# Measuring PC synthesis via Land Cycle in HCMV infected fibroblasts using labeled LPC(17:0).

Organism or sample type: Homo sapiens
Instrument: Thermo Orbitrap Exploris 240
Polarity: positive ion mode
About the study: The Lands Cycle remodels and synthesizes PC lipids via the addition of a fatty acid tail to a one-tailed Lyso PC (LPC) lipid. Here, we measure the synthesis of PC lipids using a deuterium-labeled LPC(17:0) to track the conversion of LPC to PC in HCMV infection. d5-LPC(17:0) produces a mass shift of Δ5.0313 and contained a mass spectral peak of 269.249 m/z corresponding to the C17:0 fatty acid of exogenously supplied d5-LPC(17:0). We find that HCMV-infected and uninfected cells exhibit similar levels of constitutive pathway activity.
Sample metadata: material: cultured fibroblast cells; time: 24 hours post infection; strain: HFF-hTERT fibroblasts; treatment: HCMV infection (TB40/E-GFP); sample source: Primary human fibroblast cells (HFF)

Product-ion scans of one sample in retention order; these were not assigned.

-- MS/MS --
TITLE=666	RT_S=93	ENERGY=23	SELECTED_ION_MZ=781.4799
M/Z	Int. (%)
82.9451	11
139.0111	13
168.1223	10
189.9141	11
228.9591	16
228.9734	24
254.8240	30
256.8208	34
258.8174	15
314.7792	15
316.7764	14
372.7390	23
374.7355	15
430.6957	100
432.6930	98
434.6901	26
448.0380	10
474.3378	11
486.6574	10
488.6547	40
490.6528	68
546.6132	28
548.6083	56
550.6079	40
606.5704	20
608.5687	27

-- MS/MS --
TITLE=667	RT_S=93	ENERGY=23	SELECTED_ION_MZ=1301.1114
M/Z	Int. (%)
228.9577	12
228.9722	13
323.8475	7
402.6671	6
457.8579	6
723.6674	6
776.4500	14
778.4451	64
780.4435	100
782.4401	81
784.4391	33
786.4351	16
952.3204	16
954.3207	40
956.3184	39
958.3090	13
967.8786	6
1012.2729	17
1014.2747	17
1016.2653	9

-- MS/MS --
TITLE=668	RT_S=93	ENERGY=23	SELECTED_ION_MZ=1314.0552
M/Z	Int. (%)
228.9660	6
555.1918	3
555.5710	3
666.5262	4
668.5242	5
670.5167	4
778.4488	8
780.4453	20
782.4412	48
782.5297	4
784.4380	95
786.4348	100
788.4325	72
790.4289	18
796.4156	4
798.4180	4
958.3147	8
960.3115	14
962.3071	13
964.3074	11
1020.2692	4

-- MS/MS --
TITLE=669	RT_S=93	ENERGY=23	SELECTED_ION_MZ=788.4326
M/Z	Int. (%)
140.8532	7
228.9701	22
255.7516	7
256.8215	21
258.8194	20
316.7777	12
318.7743	12
372.7377	8
374.7354	20
376.7329	26
378.7294	12
428.6996	10
430.6974	22
432.6942	36
434.6902	100
436.6876	60
438.6837	16
478.2035	7
487.0694	8
488.6555	15
490.6526	10
546.6171	11
550.6080	23
552.6046	70
554.5995	41
610.5642	20
612.5604	29
614.5614	8

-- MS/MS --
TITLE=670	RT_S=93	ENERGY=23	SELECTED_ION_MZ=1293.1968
M/Z	Int. (%)
149.9855	6
181.0982	6
206.0077	6
343.7186	7
373.9831	7
513.3740	8
674.6492	7
690.1210	7
698.5924	7
778.4459	20
780.4424	71
782.4409	100
784.4378	66
786.4344	25
788.4271	8
902.2379	8
948.0853	7
954.3271	9
956.3198	9
958.3168	27
1014.2764	15
1016.2706	13

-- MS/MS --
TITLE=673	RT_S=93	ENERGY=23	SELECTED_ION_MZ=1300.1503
M/Z	Int. (%)
134.8275	6
182.0148	6
195.9635	6
198.8633	6
199.8132	6
205.7603	6
209.9475	6
224.8518	7
309.9685	7
373.3443	7
776.4517	65
778.4470	100
780.4443	60
782.4407	93
784.4391	87
786.4350	28
864.1660	7
950.3362	7
952.3192	14
954.3244	11
956.3211	20
958.3175	17
960.3112	20
962.3078	9
1016.2695	7
1018.2635	11
1049.0472	8
1254.0284	8

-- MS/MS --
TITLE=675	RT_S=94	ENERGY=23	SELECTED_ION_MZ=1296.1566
M/Z	Int. (%)
175.9532	8
228.9598	15
231.2039	6
462.9302	8
500.8109	7
778.4444	41
780.4445	100
782.4418	85
784.4390	45
786.4369	22
954.3225	21
956.3198	28
958.3141	30
964.3004	11
1014.2710	10
1016.2706	10

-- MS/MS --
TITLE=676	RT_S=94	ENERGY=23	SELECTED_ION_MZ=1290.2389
M/Z	Int. (%)
137.8230	12
291.0049	11
442.7507	13
624.3900	13
778.4467	46
780.4403	59
782.4393	92
784.4410	100
786.4324	34
909.3271	14
956.3199	24
958.3110	93
960.3074	65
962.3092	35

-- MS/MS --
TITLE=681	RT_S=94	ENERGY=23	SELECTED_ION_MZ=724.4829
M/Z	Int. (%)
198.8619	13
228.9633	21
254.8234	53
256.8203	100
258.8173	46
314.7793	16
316.7773	20
337.2777	9
372.7379	67
374.7354	76
376.7325	13
430.6975	37
432.6930	56
434.6936	18
488.6554	23
490.6537	30
492.6509	27
557.6137	10
581.9777	11

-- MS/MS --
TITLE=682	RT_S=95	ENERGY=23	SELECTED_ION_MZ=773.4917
M/Z	Int. (%)
82.0812	100
282.1998	99
646.4656	85
646.7698	91

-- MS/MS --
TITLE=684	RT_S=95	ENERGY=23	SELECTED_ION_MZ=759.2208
M/Z	Int. (%)
87.9612	13
100.0639	11
149.0449	20
221.0850	24
225.0433	17
228.9641	27
239.0950	27
261.7057	12
281.0522	32
282.0515	14
299.0612	100
300.0629	42
331.0228	11
355.0708	46
356.0697	27
359.0291	40
360.0295	21
415.0380	33
416.0380	44
429.0895	45
430.0897	50
504.1084	49
691.4313	12

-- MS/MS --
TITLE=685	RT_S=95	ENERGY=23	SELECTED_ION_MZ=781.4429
M/Z	Int. (%)
82.9449	25
142.0546	23
202.0893	44
210.9054	21
228.9663	56
254.8252	36
256.8210	23
312.9119	22
314.7807	26
372.7367	24
384.0223	24
430.6977	95
432.6956	100
488.6570	52
490.6528	72
548.6105	64
550.6079	31
608.5661	26
639.7672	26
